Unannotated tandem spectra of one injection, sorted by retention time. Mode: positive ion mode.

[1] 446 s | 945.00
107.39 6
294.97 42
377.63 37
442.15 50
485.79 58
547.28 28
589.20 36
629.82 51
732.77 32
745.16 50
745.61 34
765.74 30
773.56 35
786.71 46
811.63 33
820.55 27
821.11 63
839.68 33
881.15 11
907.65 60
908.71 55
943.02 42
945.01 100

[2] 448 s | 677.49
149.02 12
184.08 17
220.93 19
252.27 7
319.26 15
327.23 13
340.94 12
378.08 12
385.82 13
415.12 9
439.21 13
452.84 9
468.26 13
468.83 7
475.24 13
476.35 11
494.84 19
497.10 11
502.80 8
518.80 9
520.85 11
527.76 11
531.27 14
544.87 9
572.77 12
590.81 12
605.55 11
615.39 7
635.07 9
635.33 10
644.44 10
675.47 16
675.97 9
677.32 40
677.49 100
677.59 9

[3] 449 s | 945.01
365.30 71
389.26 76
576.84 68
585.22 44
604.69 41
639.76 56
644.00 57
689.59 57
714.79 64
720.69 48
750.52 62
750.64 81
754.68 68
757.62 62
767.22 38
767.69 51
770.97 27
782.29 71
783.40 38
796.75 56
809.60 51
811.58 24
830.91 100
834.66 19
834.73 54
835.30 87
844.65 33
861.83 25
912.17 70
934.85 16
945.01 91
945.08 33

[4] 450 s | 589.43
140.96 5
242.03 3
256.13 5
330.93 3
334.86 5
362.92 6
369.19 3
376.18 5
376.31 3
381.60 5
417.86 5
446.22 3
446.82 3
446.93 4
456.82 4
460.81 4
462.79 4
469.83 5
470.21 4
475.16 5
493.81 5
509.18 5
511.79 3
517.23 4
517.76 4
522.79 5
526.78 4
531.24 4
549.08 4
556.50 5
582.85 3
583.49 3
589.33 4
589.43 100
589.60 4
589.67 3

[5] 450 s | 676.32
184.07 17
210.09 17
211.14 17
212.10 10
237.15 12
264.27 16
276.03 9
276.15 26
340.94 17
397.25 17
472.14 14
483.97 16
501.81 15
505.79 10
528.79 16
530.78 2
540.83 18
541.28 7
545.29 17
548.81 12
564.77 10
564.80 13
627.32 16
676.33 100

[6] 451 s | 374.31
129.52 51
182.90 44
205.06 44
216.98 36
220.94 32
226.95 37
228.88 56
230.47 47
233.11 30
242.06 38
250.94 32
256.90 53
258.89 39
276.89 27
280.43 39
283.28 39
285.87 39
292.91 31
294.90 100
294.97 36
296.91 33
310.91 39
312.91 83
315.22 44
317.05 44
320.87 31
324.83 30
327.04 36
327.99 42
328.91 40
330.93 30
341.30 28
353.16 37
357.89 35
374.09 33
374.31 28

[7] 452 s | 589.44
107.08 17
123.04 16
135.00 13
188.48 13
243.14 21
282.97 20
294.87 12
296.19 13
304.88 16
325.28 19
339.23 17
344.85 13
344.89 16
348.95 12
377.31 14
389.32 21
396.75 14
403.88 19
424.98 13
435.72 14
458.81 20
466.81 12
474.86 15
483.83 16
501.23 15
502.88 13
512.84 14
524.86 14
525.20 15
525.99 14
541.88 15
551.20 16
572.42 15
574.28 12
584.62 12
589.43 100

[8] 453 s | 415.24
107.97 19
120.52 24
128.99 19
129.53 18
137.02 21
150.12 20
150.53 19
162.95 33
172.96 20
180.96 20
236.91 20
244.65 20
269.08 19
269.92 19
280.89 27
295.20 75
296.20 19
301.02 19
313.21 100
321.21 21
322.21 20
322.67 19
331.22 84
331.25 46
332.24 20
335.88 18
337.21 28
339.23 21
350.24 22
357.24 26
358.25 34
360.81 23
363.26 23
367.57 29
397.23 21
413.33 30

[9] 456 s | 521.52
135.00 49
135.05 71
187.06 63
193.13 60
226.96 74
265.10 61
267.23 45
339.28 48
341.48 57
353.26 59
390.85 46
392.87 56
394.30 55
424.47 55
424.83 53
434.87 54
436.68 61
439.97 55
442.49 100
444.36 52
445.80 63
447.81 54
449.03 53
450.36 67
451.50 87
452.00 58
453.82 59
480.49 48
481.00 57
497.11 47
498.39 77
498.50 47
507.48 60
508.93 63
521.25 52
521.31 76

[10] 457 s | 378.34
151.07 31
164.98 45
177.05 36
180.99 54
230.89 47
231.89 43
236.24 36
258.88 36
260.88 43
263.93 38
264.27 36
274.89 33
276.27 41
276.90 69
278.87 55
282.89 48
286.06 48
290.91 42
292.92 36
293.18 78
294.91 60
295.20 44
296.89 46
308.90 44
310.92 34
311.20 100
312.18 32
312.92 34
320.19 38
327.10 62
328.89 39
331.93 28
342.85 26
353.90 27
358.86 26
378.35 26

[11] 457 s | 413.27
123.12 6
177.01 5
227.08 5
230.94 6
254.15 6
274.90 8
278.29 6
281.69 6
293.18 5
295.20 21
296.20 5
299.19 6
300.89 5
301.15 6
303.20 5
313.21 34
314.21 14
321.21 7
331.22 33
331.58 5
332.22 7
334.44 5
335.22 9
350.88 5
352.22 5
353.27 11
354.27 9
364.26 5
369.74 5
372.27 5
393.26 6
397.23 5
404.33 5
413.24 8
413.33 100
413.44 5

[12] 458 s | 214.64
96.31 10
98.97 28
112.99 26
116.99 20
125.99 21
131.00 100
132.01 26
132.94 9
146.10 24
147.99 21
149.01 74
149.05 5
149.11 6
171.10 22
174.95 15
182.94 31
187.13 15
194.95 39
195.55 7
196.90 15
201.45 25
209.95 36
213.08 27

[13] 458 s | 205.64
95.10 12
98.98 34
105.22 13
109.10 13
110.11 10
110.97 12
112.99 30
116.99 13
119.00 10
120.83 5
125.99 15
130.87 5
131.00 100
131.05 6
131.09 2
131.26 6
131.60 5
133.01 10
133.03 12
135.04 13
143.95 12
149.02 86
149.84 9
150.02 9
150.41 4
150.91 8
151.01 8
160.11 15
162.90 9
167.02 19
167.04 4
174.13 10
190.04 12
200.95 6
202.46 17

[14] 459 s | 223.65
97.97 5
98.98 11
100.99 9
103.02 5
109.10 11
112.99 10
113.99 4
114.91 5
116.20 4
116.98 5
123.12 5
130.17 3
131.00 100
131.99 4
133.04 4
134.95 4
140.96 5
144.00 5
149.02 28
149.14 4
152.95 8
158.97 6
162.57 5
167.02 6
168.96 4
170.97 4
174.99 5
176.98 4
178.98 5
180.95 5
181.98 4
185.03 4
195.00 5
197.11 5
217.08 4
218.00 4

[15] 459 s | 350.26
109.10 17
112.03 92
112.53 16
121.04 16
121.54 14
123.12 17
125.10 13
131.00 50
135.03 16
149.01 43
166.18 14
175.02 13
203.15 20
223.05 77
231.14 100
231.65 33
232.15 24
233.13 17
237.07 14
240.15 30
243.44 14
251.66 14
260.91 14
278.10 13
284.89 16
295.20 59
304.93 17
313.21 45
313.28 35
314.28 14
316.21 14
317.20 14
331.22 53
332.23 29
350.20 29
350.26 14

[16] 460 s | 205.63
85.00 15
97.10 15
98.98 15
100.03 8
101.00 16
108.09 14
109.10 11
112.99 31
114.00 14
114.66 16
115.12 16
131.00 100
132.00 18
133.00 16
133.25 9
134.04 18
134.94 13
135.03 21
149.01 58
152.93 17
153.01 13
154.24 22
155.06 7
162.13 19
166.95 11
167.02 14
171.02 15
175.03 10
175.12 18
177.11 18
190.12 8
192.44 22
200.95 16

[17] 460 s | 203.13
95.50 14
98.97 47
100.99 23
112.99 24
119.00 24
119.03 44
122.04 17
127.37 3
128.02 39
130.08 34
130.84 28
131.00 100
140.96 23
142.96 22
148.12 20
149.01 58
152.12 28
152.95 25
155.92 29
160.96 15
165.06 31
165.34 11
167.03 52
170.96 25
176.98 21
177.06 33
178.12 16
181.06 22
189.78 9
197.05 25
199.05 22
200.95 29
201.21 20

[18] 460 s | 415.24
93.07 9
95.08 9
111.11 8
125.00 9
129.53 12
137.02 16
140.99 8
174.59 11
179.55 11
184.08 9
196.92 9
215.09 9
231.61 9
237.12 8
240.11 8
242.59 10
259.12 9
285.18 8
295.20 72
296.20 14
311.15 9
313.21 100
313.27 8
314.21 43
330.40 10
331.16 9
331.22 95
332.22 19
332.30 8
333.21 8
334.22 8
339.23 8
367.20 15
388.36 12
412.91 8
413.33 37

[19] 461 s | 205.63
62.33 4
109.10 29
113.99 33
118.97 28
119.00 32
125.98 32
131.00 100
131.02 9
144.00 23
144.54 10
145.22 13
145.58 13
147.10 28
149.01 26
149.51 13
151.01 27
167.04 43
168.96 38
180.99 29

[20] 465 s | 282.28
93.07 61
97.07 57
97.10 53
98.98 52
100.11 52
102.09 47
107.09 100
109.10 42
112.09 59
114.09 50
122.11 48
128.11 52
152.95 38
154.13 44
182.96 63
183.04 32
184.20 39
192.10 38
192.41 43
194.90 40
195.63 43
199.04 46
228.15 55
235.42 67
238.27 64
239.94 45
240.27 37
242.94 41
244.94 52
250.88 56
254.92 54
259.93 41
269.13 34
269.92 62
270.42 46
282.27 38

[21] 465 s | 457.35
110.11 10
124.12 7
136.93 12
144.91 7
154.95 7
162.95 6
184.99 6
193.09 9
227.06 6
241.21 7
242.93 7
243.03 10
254.63 7
275.86 8
289.64 7
294.15 6
294.21 9
295.19 7
307.87 6
313.21 19
314.21 10
322.86 9
328.87 7
333.24 7
337.89 6
342.87 7
357.17 8
367.19 7
372.23 8
372.77 8
377.89 7
389.14 8
400.09 7
409.16 7
413.27 8
457.35 100

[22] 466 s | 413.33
125.00 5
140.97 5
143.08 5
156.94 5
162.94 5
163.02 6
173.12 5
184.08 8
209.08 5
228.85 6
239.13 7
274.87 6
295.19 13
298.89 8
310.91 5
312.91 5
320.20 5
321.21 8
325.07 5
327.22 6
331.22 7
331.59 6
332.87 6
337.21 5
341.24 10
345.76 4
352.88 7
357.24 4
359.25 5
363.20 6
370.89 5
376.23 6
378.84 5
380.29 5
398.20 5
413.33 100

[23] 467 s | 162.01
100.07 26
100.96 30
107.07 29
120.08 27
128.86 15
133.98 34
134.10 100
135.11 57
136.20 16
145.08 28
146.08 35
152.96 5

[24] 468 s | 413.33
104.11 11
136.93 26
138.53 19
162.94 12
163.02 15
215.10 15
223.11 13
250.99 11
261.13 17
274.90 11
296.93 14
300.89 15
301.89 18
306.88 18
308.40 18
310.86 16
310.91 13
316.86 11
319.19 24
338.20 17
338.91 14
339.22 15
340.22 12
341.24 18
346.67 16
350.89 13
354.87 13
355.22 15
367.87 15
368.88 19
371.88 13
372.88 14
377.27 17
385.20 19
398.25 13
413.33 100

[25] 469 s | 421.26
117.08 21
123.12 22
125.00 19
127.04 26
139.15 22
148.53 25
153.06 84
154.06 24
162.95 25
163.02 53
171.06 41
222.92 43
240.93 20
249.19 22
257.14 21
267.63 26
269.92 23
298.88 20
308.54 27
309.13 93
310.14 24
313.20 22
313.22 22
313.41 25
314.88 19
315.89 21
317.05 21
319.19 40
335.18 23
339.22 45
343.21 25
344.21 20
360.28 19
362.16 26
419.19 21
421.27 100

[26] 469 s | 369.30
151.10 37
154.95 62
167.91 46
175.12 30
185.11 47
191.07 52
208.94 42
209.08 42
223.10 38
225.95 55
233.11 58
237.11 6
242.93 47
263.25 22
280.90 31
288.96 84
292.91 42
293.14 14
294.18 34
296.88 13
299.20 31
306.85 40
309.54 26
309.90 49
311.16 35
317.20 72
317.28 25
318.20 28
318.24 43
319.23 27
324.34 47
337.21 44
340.23 43
341.08 50
353.17 50
369.30 100

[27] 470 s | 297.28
55.97 46
96.93 34
117.00 5
117.04 55
125.10 17
134.94 43
138.07 62
139.12 39
140.92 50
144.93 37
149.55 43
158.92 40
165.89 11
168.01 35
170.92 53
176.94 53
195.10 56
196.92 37
204.93 100
212.92 50
230.93 49
247.13 45
247.25 43
248.94 46
248.98 38
250.12 43
250.25 5
251.91 53
252.07 55
252.43 57
265.25 35
268.88 42
285.10 43
296.93 48

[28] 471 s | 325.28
88.65 16
98.98 59
109.10 40
122.10 66
137.00 29
137.10 58
138.23 5
152.96 29
184.03 39
198.06 39
214.12 41
216.78 13
218.83 21
226.91 40
234.94 40
239.87 45
240.93 13
252.86 35
252.91 35
254.44 15
260.92 47
262.93 47
262.97 32
263.25 55
269.92 100
272.93 50
277.99 22
295.19 39
298.53 21
298.95 33
300.20 43
313.53 27

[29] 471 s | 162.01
97.99 49
116.93 40
117.06 43
120.08 49
121.09 49
122.10 44
131.06 41
132.07 39
134.10 43
134.16 10
135.11 75
145.08 40
146.09 100
147.09 49
147.15 11
148.11 33
149.12 23
151.01 42
158.98 33

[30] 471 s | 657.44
149.06 8
175.09 7
184.07 7
206.13 7
219.18 17
229.29 8
261.18 6
267.13 89
268.13 33
269.13 8
323.19 100
324.19 31
325.20 8
334.03 6
379.25 10
415.18 46
416.17 14
433.19 29
434.19 13
435.19 7
463.86 9
471.24 24
472.24 32
488.79 7
491.28 8
496.83 7
502.82 7
509.18 7
521.10 8
524.29 8
527.30 24
528.31 7
529.31 8
571.13 8
583.37 7
640.42 8

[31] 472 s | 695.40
184.08 5
200.97 6
209.08 4
226.95 5
288.93 4
292.90 5
313.28 7
317.09 5
354.92 4
361.83 4
362.93 5
371.17 7
380.29 4
383.58 5
422.87 5
423.84 4
453.84 5
465.21 5
475.25 6
481.19 5
524.78 5
532.83 5
537.74 5
551.79 5
554.27 5
558.81 4
566.78 5
582.76 5
583.21 4
583.78 5
592.74 5
593.59 4
611.17 5
636.35 7
651.29 4
695.40 100

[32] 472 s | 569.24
109.11 10
113.06 9
176.99 9
287.19 12
306.21 12
319.93 9
335.35 10
340.25 14
343.19 9
344.85 10
351.09 9
366.89 13
371.23 8
384.82 8
386.99 9
392.37 8
408.30 10
408.96 7
409.71 7
432.85 9
440.80 9
450.91 8
451.17 8
452.82 7
456.84 9
480.82 14
501.22 10
513.90 9
522.80 7
524.80 10
525.33 14
526.32 8
528.25 8
544.81 8
566.33 12
569.23 100

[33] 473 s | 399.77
113.00 38
123.04 43
153.05 57
154.06 81
166.06 39
166.12 49
171.07 42
172.07 84
184.08 61
194.94 54
213.08 49
220.94 44
227.13 54
238.95 39
264.65 46
267.77 67
271.65 50
277.16 60
280.23 45
281.16 44
313.22 64
314.23 40
320.21 44
320.89 41
320.94 50
321.22 44
322.22 61
326.35 49
327.13 39
339.22 100
342.86 42
357.24 53
370.26 46
370.37 42
378.41 43
397.29 42

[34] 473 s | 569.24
158.97 6
191.08 5
195.10 6
213.01 4
226.96 5
305.31 5
313.20 4
315.20 4
323.87 4
324.10 5
352.88 3
353.03 5
353.76 4
358.03 5
368.97 5
379.29 5
381.15 4
403.94 4
408.24 4
408.92 3
430.83 4
436.82 4
437.81 5
440.86 4
441.82 5
444.86 4
483.82 5
502.78 4
504.31 4
506.36 4
506.67 6
506.82 4
507.35 4
534.35 5
551.51 4
569.24 100

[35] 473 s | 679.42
123.86 18
137.06 29
150.13 75
151.13 45
158.96 20
184.08 23
252.18 17
292.67 15
319.22 18
336.94 21
339.22 17
365.14 17
372.07 20
406.24 17
420.83 23
429.88 18
441.32 21
444.88 23
445.88 16
458.84 15
504.35 18
526.53 22
531.76 19
536.80 21
543.13 14
545.96 16
554.27 15
559.75 20
568.75 17
597.83 16
615.20 20
646.61 15
663.47 15
664.76 16
677.42 25
679.43 100

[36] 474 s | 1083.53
496.84 3
532.29 4
551.36 2
552.04 4
552.90 4
553.26 100
553.39 3
554.08 3
554.27 42
555.27 11
556.05 2
556.77 2
556.83 2
557.35 4
560.54 3
565.29 5
700.87 5
770.52 5
808.60 3
810.62 2
815.10 3
894.69 2
929.85 7
944.03 3
949.51 4
957.61 3
963.61 3
970.69 4
987.04 5

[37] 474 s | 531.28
104.06 8
113.06 11
117.07 7
119.09 100
119.16 9
120.09 10
120.90 10
121.11 7
129.06 7
133.07 23
133.10 8
135.08 27
143.09 7
146.99 8
159.12 7
205.09 7
213.05 8
220.93 7
256.90 7
262.93 8
263.13 14
274.94 10
326.90 6
328.85 9
376.84 11
404.79 7
426.83 7
439.95 8
446.28 7
462.12 7
474.84 10
484.25 7
489.28 7
524.84 7
528.43 8
529.36 10

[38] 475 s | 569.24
226.95 3
229.15 5
259.10 5
292.90 7
299.34 6
321.22 6
323.88 7
332.23 6
335.26 7
336.90 6
344.61 6
366.92 5
380.85 5
389.62 4
390.87 7
400.29 8
406.86 5
408.87 6
415.84 9
433.84 5
434.90 4
437.98 4
444.80 5
446.39 8
447.82 5
454.80 4
460.86 4
463.86 3
478.32 4
482.82 3
484.25 3
484.81 4
490.38 7
509.17 8
510.83 6
569.24 100

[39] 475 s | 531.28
91.06 16
107.09 12
118.08 16
119.09 100
120.09 29
124.05 12
129.06 15
133.06 18
142.10 13
149.10 17
205.13 11
254.99 16
263.13 36
264.13 17
297.16 14
298.95 11
319.61 17
324.90 12
336.22 11
337.15 13
363.98 13
370.85 16
371.85 16
392.86 14
394.85 13
427.33 17
447.30 14
455.81 14
468.84 14
475.18 17
488.31 11
493.78 13
509.12 13
529.40 13
531.36 12
531.49 12

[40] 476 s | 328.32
96.09 33
97.99 46
109.10 50
116.00 39
120.05 35
127.04 47
131.09 39
155.04 22
162.97 54
187.22 28
198.91 100
200.93 31
204.88 29
226.91 36
246.91 23
252.94 37
259.94 36
260.94 40
262.78 25
262.93 91
264.10 36
270.93 31
280.94 65
281.94 40
285.18 44
286.96 50
295.19 34
306.98 41
310.31 41
311.09 37
311.30 35
311.33 45
312.31 36
319.11 16
321.21 33
324.03 47

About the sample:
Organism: Homo sapiens
Instrument: maXis
Extract: ethyl acetate then methanol
Clinical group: cystic fibrosis
Material: sputum
Method: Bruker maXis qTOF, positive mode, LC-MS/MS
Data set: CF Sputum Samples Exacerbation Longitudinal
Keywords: cystic fibrosis, sputum
Accession: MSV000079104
